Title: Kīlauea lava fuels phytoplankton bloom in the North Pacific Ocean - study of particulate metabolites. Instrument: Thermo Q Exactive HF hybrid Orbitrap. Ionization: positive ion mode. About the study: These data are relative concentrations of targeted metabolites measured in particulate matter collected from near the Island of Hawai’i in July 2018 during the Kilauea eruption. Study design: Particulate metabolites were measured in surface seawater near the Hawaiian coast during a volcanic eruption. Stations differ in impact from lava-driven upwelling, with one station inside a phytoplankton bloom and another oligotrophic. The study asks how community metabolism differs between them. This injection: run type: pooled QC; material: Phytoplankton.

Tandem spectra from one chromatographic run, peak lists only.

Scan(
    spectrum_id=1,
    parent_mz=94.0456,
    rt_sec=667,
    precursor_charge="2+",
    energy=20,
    peaks=[
    (62.025, 5),
    (71.030, 100),
    (80.035, 32),
    (82.538, 22),
    (91.543, 3),
    (94.046, 4),
    (100.025, 4)
]
)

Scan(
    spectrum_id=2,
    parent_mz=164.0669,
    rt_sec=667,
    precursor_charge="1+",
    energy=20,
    peaks=[
    (82.014, 20),
    (100.025, 100),
    (105.034, 11),
    (113.964, 4),
    (118.035, 41),
    (122.019, 5),
    (123.041, 19),
    (131.974, 2),
    (139.986, 3),
    (141.051, 11)
]
)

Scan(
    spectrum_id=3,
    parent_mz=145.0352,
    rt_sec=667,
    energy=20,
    peaks=[
    (62.930, 7),
    (103.956, 7),
    (121.966, 100),
    (122.019, 7)
]
)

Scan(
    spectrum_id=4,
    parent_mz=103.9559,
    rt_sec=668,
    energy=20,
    peaks=[
    (58.066, 100),
    (58.962, 9),
    (60.082, 10),
    (60.958, 21),
    (62.930, 65),
    (64.961, 7),
    (80.016, 7),
    (81.015, 14),
    (89.022, 8),
    (90.020, 17)
]
)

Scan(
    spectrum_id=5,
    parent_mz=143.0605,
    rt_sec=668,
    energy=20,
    peaks=[
    (55.005, 6),
    (60.958, 9),
    (72.938, 7),
    (101.950, 8),
    (113.964, 25),
    (118.968, 36),
    (119.988, 14),
    (120.024, 100),
    (131.974, 9),
    (137.998, 12)
]
)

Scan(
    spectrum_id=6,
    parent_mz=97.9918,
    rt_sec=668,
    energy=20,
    peaks=[
    (56.050, 2),
    (56.966, 100)
]
)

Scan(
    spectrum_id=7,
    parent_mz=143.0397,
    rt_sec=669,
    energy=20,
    peaks=[
    (56.943, 7),
    (60.958, 7),
    (72.938, 10),
    (111.028, 7),
    (113.964, 33),
    (118.967, 36),
    (119.988, 12),
    (120.024, 100),
    (131.974, 9),
    (137.998, 12)
]
)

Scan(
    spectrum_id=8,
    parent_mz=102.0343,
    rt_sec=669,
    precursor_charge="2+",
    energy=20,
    peaks=[
    (56.966, 100),
    (58.505, 10),
    (59.061, 29),
    (67.511, 30),
    (70.013, 17),
    (76.516, 18),
    (79.018, 92),
    (88.024, 80),
    (90.526, 13),
    (99.531, 10)
]
)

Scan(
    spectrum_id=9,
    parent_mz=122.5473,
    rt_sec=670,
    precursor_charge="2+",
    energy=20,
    peaks=[
    (61.073, 15),
    (74.565, 14),
    (79.018, 16),
    (82.014, 23),
    (100.025, 81),
    (113.892, 13),
    (114.994, 16),
    (115.854, 13),
    (118.035, 34),
    (220.031, 100)
]
)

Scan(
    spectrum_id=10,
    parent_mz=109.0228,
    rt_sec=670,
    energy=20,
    peaks=[
    (63.000, 5),
    (67.055, 11),
    (81.071, 9),
    (85.007, 20),
    (86.007, 100),
    (95.012, 12)
]
)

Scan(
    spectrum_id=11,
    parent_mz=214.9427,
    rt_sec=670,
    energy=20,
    peaks=[
    (57.071, 7),
    (72.081, 3),
    (95.050, 5),
    (141.000, 69),
    (142.004, 3),
    (149.941, 2),
    (158.027, 100),
    (159.031, 5)
]
)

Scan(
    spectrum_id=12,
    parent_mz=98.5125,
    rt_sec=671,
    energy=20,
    peaks=[
    (56.966, 100)
]
)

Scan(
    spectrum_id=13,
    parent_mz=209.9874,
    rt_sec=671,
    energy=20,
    peaks=[
    (57.071, 26),
    (117.960, 18),
    (125.987, 18),
    (141.000, 100),
    (143.997, 22),
    (165.046, 34),
    (166.044, 21),
    (174.051, 34),
    (175.049, 33),
    (177.056, 20)
]
)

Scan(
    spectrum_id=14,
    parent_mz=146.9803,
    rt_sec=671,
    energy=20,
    peaks=[
    (64.928, 7),
    (105.954, 6),
    (121.966, 4),
    (122.970, 3),
    (123.965, 100),
    (124.015, 5),
    (146.980, 13)
]
)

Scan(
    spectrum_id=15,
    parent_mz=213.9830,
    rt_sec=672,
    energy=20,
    peaks=[
    (57.071, 6),
    (72.081, 3),
    (95.050, 4),
    (131.930, 3),
    (141.000, 64),
    (149.940, 4),
    (158.027, 100)
]
)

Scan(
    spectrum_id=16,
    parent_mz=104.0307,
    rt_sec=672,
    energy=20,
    peaks=[
    (56.966, 10),
    (58.066, 100),
    (58.962, 12),
    (59.981, 7),
    (60.958, 25),
    (62.930, 60),
    (74.882, 6),
    (81.015, 26),
    (90.020, 12),
    (94.098, 7)
]
)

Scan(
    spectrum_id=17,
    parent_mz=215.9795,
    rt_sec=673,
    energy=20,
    peaks=[
    (57.071, 11),
    (132.890, 15),
    (141.000, 47),
    (142.004, 67),
    (142.996, 38),
    (151.937, 18),
    (158.027, 71),
    (159.031, 100),
    (160.023, 59),
    (174.953, 7)
]
)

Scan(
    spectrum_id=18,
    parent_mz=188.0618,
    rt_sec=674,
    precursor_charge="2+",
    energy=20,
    peaks=[
    (57.071, 95),
    (146.020, 32),
    (163.940, 37),
    (165.046, 63),
    (174.051, 83),
    (219.732, 51),
    (231.995, 93),
    (250.005, 100),
    (255.011, 64),
    (273.022, 50)
]
)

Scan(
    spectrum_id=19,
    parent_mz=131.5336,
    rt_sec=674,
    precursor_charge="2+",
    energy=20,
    peaks=[
    (89.940, 8),
    (90.904, 8),
    (97.008, 7),
    (99.004, 30),
    (107.951, 7),
    (122.019, 100),
    (148.977, 6),
    (150.014, 11),
    (221.047, 7),
    (221.060, 13)
]
)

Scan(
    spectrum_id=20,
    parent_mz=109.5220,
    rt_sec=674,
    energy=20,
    peaks=[
    (77.999, 6),
    (86.007, 25),
    (87.005, 100),
    (95.012, 5),
    (96.010, 19)
]
)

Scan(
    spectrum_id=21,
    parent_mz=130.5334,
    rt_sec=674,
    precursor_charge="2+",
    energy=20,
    peaks=[
    (78.998, 11),
    (88.953, 11),
    (97.008, 100),
    (117.090, 4),
    (120.024, 47),
    (143.040, 6),
    (148.019, 11),
    (174.074, 4),
    (180.945, 3),
    (222.647, 13)
]
)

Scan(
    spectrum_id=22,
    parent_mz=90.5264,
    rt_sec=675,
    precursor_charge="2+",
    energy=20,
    peaks=[
    (55.160, 50),
    (58.722, 44),
    (72.081, 100),
    (93.558, 57),
    (112.421, 55),
    (154.635, 60),
    (161.891, 58)
]
)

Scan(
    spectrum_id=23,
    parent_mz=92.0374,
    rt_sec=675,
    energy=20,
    peaks=[
    (52.019, 100),
    (65.027, 9),
    (65.039, 17),
    (92.038, 7)
]
)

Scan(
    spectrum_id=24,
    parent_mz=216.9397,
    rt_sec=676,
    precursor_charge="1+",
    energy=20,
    peaks=[
    (57.071, 9),
    (133.926, 10),
    (134.887, 15),
    (142.004, 5),
    (142.996, 70),
    (151.937, 23),
    (152.897, 5),
    (160.023, 100),
    (161.026, 7),
    (174.953, 10)
]
)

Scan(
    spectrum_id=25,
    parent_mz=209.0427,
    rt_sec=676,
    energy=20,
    peaks=[
    (57.071, 21),
    (84.960, 67),
    (102.971, 11),
    (125.986, 67),
    (143.997, 82),
    (156.041, 8),
    (162.007, 9),
    (165.046, 85),
    (167.013, 11),
    (174.051, 100)
]
)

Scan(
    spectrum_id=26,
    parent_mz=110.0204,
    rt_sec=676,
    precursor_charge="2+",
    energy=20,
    peaks=[
    (77.999, 6),
    (86.007, 5),
    (86.506, 2),
    (87.005, 100),
    (96.010, 17),
    (98.512, 20),
    (113.964, 27),
    (131.974, 12),
    (154.991, 2),
    (219.524, 5)
]
)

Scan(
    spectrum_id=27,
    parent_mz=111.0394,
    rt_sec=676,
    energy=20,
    peaks=[
    (77.999, 6),
    (87.005, 100),
    (88.005, 8),
    (96.010, 18),
    (97.010, 8)
]
)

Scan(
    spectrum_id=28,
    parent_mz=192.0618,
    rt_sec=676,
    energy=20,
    peaks=[
    (80.948, 10),
    (105.963, 15),
    (113.964, 12),
    (128.019, 100),
    (146.030, 20),
    (149.956, 14),
    (151.035, 15),
    (158.961, 11),
    (164.957, 9),
    (168.940, 17)
]
)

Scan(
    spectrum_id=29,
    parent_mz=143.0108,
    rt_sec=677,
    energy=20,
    peaks=[
    (60.958, 11),
    (72.938, 12),
    (113.964, 41),
    (116.035, 8),
    (118.968, 57),
    (119.988, 16),
    (120.024, 100),
    (131.974, 25),
    (137.998, 19),
    (139.110, 7)
]
)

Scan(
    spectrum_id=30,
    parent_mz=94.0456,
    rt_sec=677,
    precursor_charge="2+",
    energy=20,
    peaks=[
    (62.025, 3),
    (71.030, 100),
    (80.035, 27),
    (82.538, 27),
    (91.543, 3),
    (100.025, 4)
]
)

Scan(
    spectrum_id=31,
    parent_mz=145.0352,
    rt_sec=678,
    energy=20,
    peaks=[
    (62.930, 6),
    (103.956, 7),
    (121.966, 100),
    (122.019, 6)
]
)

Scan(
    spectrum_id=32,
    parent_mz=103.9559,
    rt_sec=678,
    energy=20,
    peaks=[
    (58.066, 100),
    (60.045, 10),
    (60.958, 21),
    (61.957, 8),
    (62.930, 76),
    (63.933, 7),
    (80.016, 9),
    (81.015, 10),
    (90.020, 16),
    (97.008, 8)
]
)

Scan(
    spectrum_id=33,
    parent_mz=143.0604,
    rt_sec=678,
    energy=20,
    peaks=[
    (60.958, 11),
    (72.938, 9),
    (91.922, 9),
    (101.071, 14),
    (113.964, 29),
    (118.968, 55),
    (119.988, 20),
    (120.024, 100),
    (131.974, 13),
    (137.998, 18)
]
)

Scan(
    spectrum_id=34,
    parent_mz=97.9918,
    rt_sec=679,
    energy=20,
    peaks=[
    (56.966, 100)
]
)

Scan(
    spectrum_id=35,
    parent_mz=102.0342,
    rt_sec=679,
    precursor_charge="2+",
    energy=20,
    peaks=[
    (56.966, 100),
    (58.505, 7),
    (59.061, 22),
    (67.511, 22),
    (70.013, 13),
    (76.516, 14),
    (79.018, 95),
    (88.024, 60),
    (90.526, 12),
    (99.531, 7)
]
)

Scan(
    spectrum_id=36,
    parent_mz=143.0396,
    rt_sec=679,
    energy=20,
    peaks=[
    (60.958, 13),
    (72.938, 17),
    (96.053, 13),
    (113.964, 40),
    (118.968, 78),
    (119.988, 17),
    (120.024, 100),
    (131.975, 14),
    (137.998, 24),
    (143.040, 11)
]
)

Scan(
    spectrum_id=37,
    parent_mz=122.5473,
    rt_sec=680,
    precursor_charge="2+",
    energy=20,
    peaks=[
    (79.018, 42),
    (82.014, 28),
    (100.025, 100),
    (114.202, 21),
    (119.680, 19),
    (135.522, 20),
    (137.019, 20),
    (206.148, 21),
    (221.191, 52),
    (221.204, 54)
]
)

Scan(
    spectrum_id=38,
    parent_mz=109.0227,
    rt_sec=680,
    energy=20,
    peaks=[
    (63.000, 8),
    (67.055, 12),
    (77.002, 10),
    (81.070, 8),
    (85.007, 41),
    (86.007, 100),
    (94.013, 8),
    (95.012, 25)
]
)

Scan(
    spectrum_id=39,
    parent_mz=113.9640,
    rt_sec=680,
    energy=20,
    peaks=[
    (69.071, 3),
    (71.941, 8),
    (72.938, 100),
    (79.055, 4),
    (90.001, 6),
    (90.948, 42),
    (96.081, 5),
    (99.006, 5),
    (108.959, 8),
    (113.964, 31)
]
)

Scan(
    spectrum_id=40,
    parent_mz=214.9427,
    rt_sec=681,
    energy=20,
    peaks=[
    (57.071, 6),
    (72.081, 3),
    (95.050, 4),
    (131.930, 3),
    (141.000, 67),
    (142.004, 3),
    (149.940, 4),
    (158.027, 100),
    (159.031, 5)
]
)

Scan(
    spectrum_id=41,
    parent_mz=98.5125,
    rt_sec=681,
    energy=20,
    peaks=[
    (56.966, 100)
]
)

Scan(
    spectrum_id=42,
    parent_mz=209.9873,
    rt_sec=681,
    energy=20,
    peaks=[
    (57.071, 28),
    (84.960, 29),
    (125.986, 14),
    (141.000, 100),
    (143.997, 27),
    (165.046, 37),
    (174.051, 20),
    (175.049, 24),
    (177.055, 23),
    (185.997, 20)
]
)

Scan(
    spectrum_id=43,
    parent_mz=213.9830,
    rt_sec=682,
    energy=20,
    peaks=[
    (57.071, 7),
    (72.081, 3),
    (95.050, 4),
    (131.930, 4),
    (141.001, 66),
    (149.940, 6),
    (158.027, 100),
    (172.956, 2)
]
)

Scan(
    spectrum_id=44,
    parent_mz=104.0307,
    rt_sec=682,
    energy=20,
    peaks=[
    (56.966, 7),
    (58.066, 100),
    (58.962, 10),
    (60.959, 23),
    (62.930, 69),
    (63.972, 6),
    (67.983, 8),
    (81.015, 26),
    (90.020, 20),
    (97.008, 12)
]
)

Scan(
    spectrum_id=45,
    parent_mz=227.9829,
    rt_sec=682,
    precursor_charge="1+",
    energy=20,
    peaks=[
    (71.050, 46),
    (141.001, 51),
    (158.027, 26),
    (163.940, 41),
    (170.027, 100),
    (172.043, 25),
    (181.951, 28),
    (186.956, 31),
    (218.815, 51),
    (218.829, 58)
]
)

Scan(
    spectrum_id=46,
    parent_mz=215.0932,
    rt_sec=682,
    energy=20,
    peaks=[
    (57.071, 7),
    (72.081, 3),
    (95.050, 5),
    (131.930, 3),
    (141.000, 69),
    (142.004, 4),
    (149.940, 6),
    (158.027, 100),
    (159.031, 7),
    (215.093, 3)
]
)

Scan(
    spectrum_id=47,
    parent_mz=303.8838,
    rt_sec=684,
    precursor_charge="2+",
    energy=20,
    peaks=[
    (220.054, 19),
    (243.868, 5),
    (251.875, 4),
    (252.873, 10),
    (266.870, 8),
    (275.875, 6),
    (280.867, 100),
    (292.375, 5),
    (298.878, 10),
    (303.883, 10)
]
)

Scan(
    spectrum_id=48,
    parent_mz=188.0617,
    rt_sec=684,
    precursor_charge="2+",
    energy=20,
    peaks=[
    (57.071, 100),
    (163.940, 32),
    (165.046, 63),
    (174.051, 65),
    (181.951, 25),
    (219.075, 74),
    (231.995, 64),
    (250.006, 75),
    (255.011, 48),
    (273.021, 30)
]
)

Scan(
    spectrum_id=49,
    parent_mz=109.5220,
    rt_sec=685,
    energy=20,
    peaks=[
    (67.055, 3),
    (77.999, 11),
    (81.071, 2),
    (84.004, 2),
    (86.007, 22),
    (87.005, 100),
    (94.092, 2),
    (95.012, 4),
    (96.010, 16),
    (105.063, 2)
]
)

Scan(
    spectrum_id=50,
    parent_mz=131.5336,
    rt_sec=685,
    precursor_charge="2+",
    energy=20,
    peaks=[
    (89.940, 7),
    (99.004, 36),
    (120.023, 6),
    (122.020, 100),
    (125.961, 7),
    (145.036, 6),
    (148.977, 9),
    (149.940, 5),
    (150.014, 20),
    (219.793, 31)
]
)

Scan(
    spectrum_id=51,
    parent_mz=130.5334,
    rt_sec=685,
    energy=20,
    peaks=[
    (70.072, 3),
    (78.998, 16),
    (88.953, 11),
    (97.008, 100),
    (120.024, 44),
    (125.961, 4)
]
)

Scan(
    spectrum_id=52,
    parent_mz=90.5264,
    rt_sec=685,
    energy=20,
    peaks=[
    (50.005, 60),
    (68.101, 56),
    (72.081, 100),
    (86.959, 59)
]
)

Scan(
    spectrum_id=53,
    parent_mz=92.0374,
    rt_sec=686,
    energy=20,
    peaks=[
    (52.019, 100),
    (59.078, 10),
    (63.086, 8),
    (65.027, 14),
    (77.874, 8)
]
)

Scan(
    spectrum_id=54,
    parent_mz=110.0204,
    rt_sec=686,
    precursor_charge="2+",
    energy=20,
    peaks=[
    (77.999, 9),
    (86.007, 7),
    (86.506, 3),
    (87.005, 100),
    (89.507, 2),
    (96.010, 15),
    (98.512, 20),
    (113.964, 27),
    (131.974, 14)
]
)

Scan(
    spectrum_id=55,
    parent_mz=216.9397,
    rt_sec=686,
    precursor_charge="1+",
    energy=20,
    peaks=[
    (57.071, 10),
    (133.926, 10),
    (134.887, 11),
    (142.004, 5),
    (142.996, 63),
    (151.937, 35),
    (159.031, 6),
    (160.023, 100),
    (174.953, 13),
    (215.002, 27)
]
)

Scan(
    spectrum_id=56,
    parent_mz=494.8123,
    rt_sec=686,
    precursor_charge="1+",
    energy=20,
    peaks=[
    (80.949, 43),
    (85.087, 29),
    (173.982, 29),
    (204.135, 29),
    (329.913, 29),
    (381.799, 60),
    (425.418, 35),
    (425.457, 30),
    (489.509, 29),
    (489.806, 100)
]
)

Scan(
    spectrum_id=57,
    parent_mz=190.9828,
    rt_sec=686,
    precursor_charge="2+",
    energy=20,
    peaks=[
    (80.948, 46),
    (105.963, 29),
    (113.964, 28),
    (145.468, 34),
    (149.023, 100),
    (149.952, 25),
    (158.961, 40),
    (166.943, 56),
    (167.963, 23),
    (221.268, 94)
]
)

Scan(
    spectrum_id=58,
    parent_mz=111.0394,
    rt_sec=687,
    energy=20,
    peaks=[
    (77.999, 8),
    (87.005, 100),
    (88.005, 11),
    (96.010, 17),
    (97.010, 7)
]
)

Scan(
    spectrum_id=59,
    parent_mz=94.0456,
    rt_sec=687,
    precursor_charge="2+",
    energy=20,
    peaks=[
    (62.024, 3),
    (71.030, 100),
    (80.035, 32),
    (82.538, 25),
    (91.543, 4),
    (94.046, 3),
    (100.025, 4)
]
)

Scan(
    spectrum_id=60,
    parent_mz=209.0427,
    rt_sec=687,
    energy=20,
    peaks=[
    (57.071, 25),
    (84.960, 83),
    (102.971, 11),
    (125.986, 86),
    (143.997, 95),
    (156.040, 7),
    (162.007, 15),
    (165.046, 95),
    (167.013, 13),
    (174.051, 100)
]
)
